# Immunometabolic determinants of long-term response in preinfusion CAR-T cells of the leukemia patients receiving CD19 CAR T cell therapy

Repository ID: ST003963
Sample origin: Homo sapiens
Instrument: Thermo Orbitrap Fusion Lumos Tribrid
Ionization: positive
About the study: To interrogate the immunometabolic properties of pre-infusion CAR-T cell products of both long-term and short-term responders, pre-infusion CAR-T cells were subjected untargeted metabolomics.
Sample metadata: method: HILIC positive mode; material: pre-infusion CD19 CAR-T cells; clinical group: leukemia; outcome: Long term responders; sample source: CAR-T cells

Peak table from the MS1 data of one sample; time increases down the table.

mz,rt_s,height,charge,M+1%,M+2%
97.065,61,7.9e5,-,-,-
371.279,61,5.8e5,-,-,-
386.327,61,5.5e5,-,-,-
528.411,61,5.4e5,-,-,-
169.086,61,5.1e5,-,-,-
572.437,61,4.8e5,-,-,-
212.165,61,4.4e5,-,-,-
139.075,61,3.6e5,-,-,-
230.175,61,3.5e5,-,-,-
363.290,61,3.5e5,-,-,-
99.044,61,2.9e5,-,-,-
431.207,61,2.9e5,-,-,-
109.065,61,2.6e5,-,-,-
283.154,61,2.2e5,-,-,-
415.342,62,8.7e5,-,-,-
437.176,62,6.8e5,-,-,-
163.133,62,2.6e5,-,-,-
720.553,62,1.0e6,-,-,-
692.558,62,9.7e5,1,40,-
764.522,62,9.5e5,1,44,-
742.538,62,8.6e5,1,73,-
771.608,62,8.4e5,-,-,-
81.394,62,7.9e5,-,-,-
790.537,62,7.5e5,-,-,-
690.543,62,7.4e5,-,-,-
742.575,62,7.1e5,1,42,-
199.999,62,7.1e5,-,-,-
774.541,62,5.5e5,-,-,-
530.234,62,4.7e5,-,-,-
575.503,62,4.3e5,-,-,-
717.562,62,4.1e5,-,-,-
200.997,62,3.6e5,-,-,-
511.327,62,3.6e5,-,-,-
87.063,62,3.2e5,-,-,-
186.217,62,2.8e5,-,-,-
792.552,63,1.0e6,1,50,-
740.522,63,9.4e5,1,37,-
199.001,63,7.1e5,-,-,-
664.528,63,5.5e5,-,-,-
716.522,63,5.0e5,-,-,-
622.481,63,4.6e5,-,-,-
692.522,63,4.0e5,-,-,-
625.519,63,2.7e5,-,-,-
678.470,63,8.7e5,1,32,-
368.352,63,4.9e5,-,-,-
690.470,63,4.8e5,-,-,-
284.331,63,3.5e5,-,-,-
664.455,63,3.5e5,-,-,-
636.423,64,9.5e5,1,33,-
342.337,64,3.5e5,-,-,-
298.347,64,1.8e5,-,-,-
622.407,65,5.4e5,-,-,-
184.206,65,4.6e5,-,-,-
100.112,65,4.1e5,-,-,-
638.437,65,4.0e5,-,-,-
608.389,65,3.7e5,-,-,-
189.123,65,3.5e5,-,-,-
203.214,65,3.0e5,-,-,-
564.360,65,3.0e5,-,-,-
290.269,65,2.7e5,-,-,-
146.154,65,2.7e5,-,-,-
200.201,66,8.2e5,-,-,-
400.342,66,8.1e5,-,-,-
689.559,66,7.9e5,-,-,-
580.361,66,7.5e5,-,-,-
230.248,66,6.1e5,-,-,-
201.069,66,6.0e5,-,-,-
488.301,66,6.0e5,-,-,-
426.358,66,5.1e5,-,-,-
109.076,66,3.8e5,-,-,-
392.246,66,3.1e5,-,-,-
200.061,66,2.6e5,-,-,-
147.113,66,8.1e5,-,-,-
96.044,66,2.9e5,-,-,-
239.149,67,4.6e5,-,-,-
92.037,67,3.0e5,-,-,-
729.590,67,3.0e5,-,-,-
196.145,67,2.2e5,-,-,-
373.247,67,7.2e5,-,-,-
302.305,67,5.2e5,-,-,-
666.434,67,4.5e5,-,-,-
182.165,67,4.5e5,-,-,-
177.139,67,4.2e5,-,-,-
359.232,67,3.8e5,-,-,-
476.306,67,3.6e5,-,-,-
78.176,67,3.5e5,-,-,-
432.280,67,3.5e5,-,-,-
677.554,67,3.4e5,-,-,-
508.376,67,3.2e5,-,-,-
520.333,67,3.1e5,-,-,-
202.118,67,2.7e5,-,-,-
78.175,68,4.1e5,-,-,-
268.104,68,3.0e5,-,-,-
538.164,68,2.5e5,-,-,-
163.133,68,2.4e5,-,-,-
124.052,69,8.1e5,-,-,-
194.997,69,6.8e5,-,-,-
218.211,69,5.8e5,-,-,-
209.138,69,5.3e5,-,-,-
131.118,69,5.3e5,-,-,-
318.300,69,5.0e5,-,-,-
344.228,69,4.1e5,-,-,-
131.081,69,3.8e5,-,-,-
137.065,69,3.7e5,-,-,-
124.076,69,3.6e5,-,-,-
663.454,69,3.2e5,-,-,-
141.066,69,3.1e5,-,-,-
197.128,69,3.0e5,-,-,-
397.963,69,2.9e5,-,-,-
110.060,69,2.7e5,-,-,-
165.991,69,8.6e5,-,-,-
228.020,69,5.0e5,-,-,-
277.191,69,4.2e5,-,-,-
444.236,69,3.9e5,-,-,-
480.345,69,2.6e5,-,-,-
123.117,69,1.6e5,-,-,-
139.988,70,9.1e5,-,-,-
181.026,70,6.6e5,-,-,-
167.986,70,4.0e5,-,-,-
182.081,70,3.1e5,-,-,-
170.129,70,2.6e5,-,-,-
290.106,70,2.3e5,-,-,-
143.118,70,3.3e5,-,-,-
117.066,70,2.7e5,-,-,-
172.133,70,2.7e5,-,-,-
103.087,70,2.5e5,-,-,-
129.102,71,1.0e6,-,-,-
337.143,71,1.0e6,-,-,-
202.087,71,9.9e5,-,-,-
188.093,71,5.8e5,-,-,-
282.279,71,4.5e5,-,-,-
300.202,71,3.7e5,-,-,-
115.075,71,3.1e5,-,-,-
122.081,71,2.5e5,-,-,-
184.002,71,2.5e5,-,-,-
392.246,71,2.4e5,-,-,-
246.243,71,2.3e5,-,-,-
544.340,71,2.2e5,-,-,-
522.356,72,8.6e5,1,42,-
156.113,72,8.4e5,-,-,-
496.340,72,5.4e5,-,-,-
275.277,72,5.3e5,-,-,-
112.050,72,4.2e5,-,-,-
178.986,72,3.9e5,-,-,-
312.156,72,3.4e5,-,-,-
224.176,72,3.3e5,-,-,-
466.329,72,2.9e5,-,-,-
283.175,72,2.8e5,-,-,-
91.054,72,2.8e5,-,-,-
188.228,72,2.8e5,-,-,-
200.061,72,2.3e5,-,-,-
146.117,72,2.1e5,-,-,-
135.080,72,2.0e5,-,-,-
266.106,72,1.4e5,-,-,-
152.047,72,5.5e5,-,-,-
116.071,72,4.1e5,-,-,-
145.097,72,3.8e5,-,-,-
90.055,72,2.9e5,-,-,-
154.044,72,2.2e5,-,-,-
83.049,72,2.1e5,-,-,-
226.108,72,2.1e5,-,-,-
181.122,72,1.6e5,-,-,-
247.094,73,9.9e5,1,17,-
364.142,73,6.9e5,-,-,-
346.132,73,6.5e5,-,-,-
86.060,73,5.6e5,-,-,-
120.081,73,4.2e5,-,-,-
123.092,73,3.6e5,-,-,-
388.254,73,2.7e5,-,-,-
216.134,73,2.5e5,-,-,-
128.071,73,2.4e5,-,-,-
86.096,73,2.1e5,-,-,-
354.337,73,1.9e5,-,-,-
327.202,73,1.7e5,-,-,-
165.091,73,1.3e5,-,-,-
130.086,73,6.2e5,-,-,-
102.091,73,4.2e5,-,-,-
139.087,73,3.5e5,-,-,-
152.082,73,2.9e5,-,-,-
152.071,73,2.8e5,-,-,-
336.326,73,2.5e5,-,-,-
153.139,73,2.3e5,-,-,-
109.065,73,2.2e5,-,-,-
121.101,73,2.1e5,-,-,-
156.138,73,2.1e5,-,-,-
435.179,73,2.1e5,-,-,-
195.138,73,1.9e5,-,-,-
141.102,73,1.9e5,-,-,-
107.085,73,1.8e5,-,-,-
75.093,73,1.3e5,-,-,-
122.071,74,7.1e5,-,-,-
154.097,74,3.8e5,-,-,-
137.082,74,2.7e5,-,-,-
104.071,74,2.6e5,-,-,-
129.066,74,2.0e5,-,-,-
208.170,74,1.7e5,-,-,-
167.107,74,1.6e5,-,-,-
139.050,74,1.6e5,-,-,-
136.112,75,4.1e5,-,-,-
180.102,75,1.9e5,-,-,-
142.123,75,1.8e5,-,-,-
257.127,75,1.8e5,-,-,-
121.084,75,1.6e5,-,-,-
270.170,75,1.3e5,-,-,-
142.086,75,1.2e5,-,-,-
242.212,75,9.7e4,-,-,-
396.347,75,1.9e5,-,-,-
72.081,75,1.6e5,-,-,-
181.134,75,1.2e5,-,-,-
353.324,75,1.2e5,-,-,-
190.144,75,1.0e5,-,-,-
340.285,76,1.6e5,-,-,-
180.138,76,1.3e5,-,-,-
253.118,76,1.1e5,-,-,-
158.096,76,1.0e5,-,-,-
187.144,76,9.7e4,-,-,-
188.103,76,1.0e5,-,-,-
178.284,77,8.7e5,-,-,-
123.100,77,8.6e5,-,-,-
108.081,77,3.1e5,-,-,-
250.144,77,1.9e5,-,-,-
251.185,77,1.4e5,-,-,-
304.176,77,1.3e5,-,-,-
186.993,77,1.2e5,-,-,-
278.175,77,1.1e5,-,-,-
236.176,77,9.9e4,-,-,-
150.091,78,2.1e5,-,-,-
139.075,78,1.9e5,-,-,-
122.100,79,1.3e5,-,-,-
128.082,80,2.1e5,-,-,-
111.092,80,5.8e5,-,-,-
153.114,80,3.5e5,-,-,-
192.124,80,2.3e5,-,-,-
217.120,80,1.9e5,-,-,-
150.103,80,1.8e5,-,-,-
128.118,80,1.7e5,-,-,-
216.124,80,1.6e5,-,-,-
121.076,80,1.6e5,-,-,-
114.103,80,1.2e5,-,-,-
110.071,81,9.3e5,-,-,-
112.087,81,5.8e5,-,-,-
136.087,81,5.3e5,-,-,-
151.098,81,5.2e5,-,-,-
126.103,81,5.0e5,-,-,-
149.082,81,4.1e5,-,-,-
137.082,81,4.1e5,-,-,-
176.093,81,3.9e5,-,-,-
165.113,81,3.8e5,-,-,-
138.103,81,3.7e5,-,-,-
204.124,81,3.2e5,-,-,-
190.109,81,2.8e5,-,-,-
178.109,81,2.6e5,-,-,-
231.135,81,2.2e5,-,-,-
270.145,81,2.1e5,-,-,-
229.120,81,2.0e5,-,-,-
177.113,81,2.0e5,-,-,-
175.098,81,1.8e5,-,-,-
167.129,81,1.6e5,-,-,-
179.129,81,1.5e5,-,-,-
206.140,81,1.5e5,-,-,-
256.131,81,1.4e5,-,-,-
148.087,81,1.4e5,-,-,-
181.109,81,1.4e5,-,-,-
189.113,81,1.3e5,-,-,-
162.103,81,1.3e5,-,-,-
193.108,81,1.3e5,-,-,-
208.119,81,1.2e5,-,-,-
139.098,81,1.2e5,-,-,-
242.175,81,1.2e5,-,-,-
103.050,81,9.5e4,-,-,-
195.102,81,9.4e4,-,-,-
214.144,81,4.9e5,-,-,-
290.160,81,2.1e5,-,-,-
157.097,81,1.9e5,-,-,-
120.056,81,1.3e5,-,-,-
168.113,81,9.5e4,-,-,-
234.149,82,1.1e5,-,-,-
99.092,83,4.9e5,-,-,-
101.035,83,3.6e5,-,-,-
126.066,83,2.9e5,-,-,-
86.084,83,2.7e5,-,-,-
152.107,83,1.9e5,-,-,-
127.087,83,9.4e5,-,-,-
115.086,83,9.2e5,-,-,-
95.060,83,8.8e5,-,-,-
202.108,83,8.6e5,-,-,-
288.253,83,8.3e5,-,-,-
138.066,83,3.5e5,-,-,-
76.039,83,3.3e5,-,-,-
96.056,83,3.2e5,-,-,-
161.082,83,2.8e5,-,-,-
179.093,83,2.7e5,-,-,-
196.133,83,2.6e5,-,-,-
86.079,83,2.6e5,-,-,-
166.097,83,2.4e5,-,-,-
121.064,83,2.3e5,-,-,-
96.068,83,2.2e5,-,-,-
128.107,83,2.2e5,-,-,-
119.081,83,2.1e5,-,-,-
100.039,83,2.0e5,-,-,-
96.081,83,2.0e5,-,-,-
165.077,83,2.0e5,-,-,-
267.159,83,2.0e5,-,-,-
156.077,83,2.0e5,-,-,-
107.060,83,1.9e5,-,-,-
288.181,83,1.8e5,-,-,-
211.133,83,1.7e5,-,-,-
84.056,83,1.7e5,-,-,-
214.123,83,1.7e5,-,-,-
214.180,83,1.6e5,-,-,-
664.457,83,1.6e5,-,-,-
392.228,83,1.5e5,-,-,-
135.080,83,1.4e5,-,-,-
228.160,83,1.4e5,-,-,-
270.279,83,1.3e5,-,-,-
133.101,83,1.3e5,-,-,-
173.092,83,1.2e5,-,-,-
280.264,83,1.2e5,-,-,-
237.149,83,1.2e5,-,-,-
237.185,83,1.2e5,-,-,-
206.104,83,1.2e5,-,-,-
474.269,83,1.1e5,-,-,-
269.175,83,1.1e5,-,-,-
234.112,83,1.0e5,-,-,-
183.088,83,1.0e5,-,-,-
131.162,84,8.4e5,-,-,-
154.123,84,1.9e5,-,-,-
85.040,84,3.2e5,-,-,-
134.071,84,1.6e5,-,-,-
115.087,86,7.7e5,-,-,-
212.128,86,1.9e5,-,-,-
80.024,86,1.2e5,-,-,-
184.170,86,9.4e4,-,-,-
223.133,86,1.1e5,-,-,-
123.057,87,2.6e5,-,-,-
123.049,87,1.2e5,-,-,-
140.082,88,7.2e5,-,-,-
123.059,88,2.8e5,-,-,-
113.107,89,9.4e5,-,-,-
144.077,89,6.5e5,-,-,-
153.102,89,1.3e5,-,-,-
123.060,91,3.9e5,-,-,-
336.202,91,1.7e5,-,-,-
359.125,91,9.7e4,-,-,-
788.611,91,9.4e4,-,-,-
226.180,92,7.3e5,1,14,-
244.191,92,5.1e5,1,16,-
275.095,92,1.7e5,-,-,-
289.007,92,1.6e5,-,-,-
124.083,92,1.4e5,-,-,-
184.073,92,1.2e5,-,-,-
123.050,92,2.6e5,-,-,-
201.976,92,1.0e5,-,-,-
126.136,93,9.6e4,-,-,-
131.163,93,7.2e5,-,-,-
80.049,94,7.4e5,-,-,-
136.087,94,4.3e5,-,-,-
96.068,94,2.1e5,-,-,-
230.104,94,1.9e5,-,-,-
80.025,94,1.0e5,-,-,-
253.144,94,9.4e4,-,-,-
140.082,95,9.3e5,-,-,-
122.071,95,7.0e5,-,-,-
151.098,95,3.5e5,-,-,-
229.120,95,1.3e5,-,-,-
100.050,95,1.3e5,-,-,-
128.118,95,9.9e4,-,-,-
199.108,96,1.2e5,-,-,-
216.124,96,1.2e5,-,-,-
278.175,96,1.1e5,-,-,-
295.191,96,1.0e5,-,-,-
236.165,96,9.6e4,-,-,-
111.044,96,9.5e4,-,-,-
314.218,96,9.2e4,-,-,-
272.186,96,1.1e5,-,-,-
612.183,96,1.1e5,-,-,-
338.146,97,1.1e5,-,-,-
216.134,97,2.0e5,-,-,-
212.164,98,4.2e5,-,-,-
255.123,98,9.6e4,-,-,-
136.087,99,6.3e5,-,-,-
227.128,99,1.3e5,-,-,-
358.243,99,1.2e5,-,-,-
258.170,99,1.1e5,-,-,-
125.082,99,1.0e5,-,-,-
114.055,99,9.9e4,-,-,-
115.095,99,9.3e4,-,-,-
230.175,100,2.5e5,-,-,-
318.191,100,1.8e5,-,-,-
166.086,100,1.6e5,-,-,-
226.144,100,1.2e5,-,-,-
250.025,101,4.2e5,-,-,-
227.176,101,2.0e5,-,-,-
209.154,101,1.2e5,-,-,-
664.457,101,1.2e5,-,-,-
228.124,101,1.2e5,-,-,-
684.203,101,1.0e5,-,-,-
214.109,101,9.7e4,-,-,-
733.557,101,1.8e5,-,-,-
701.559,101,1.5e5,-,-,-
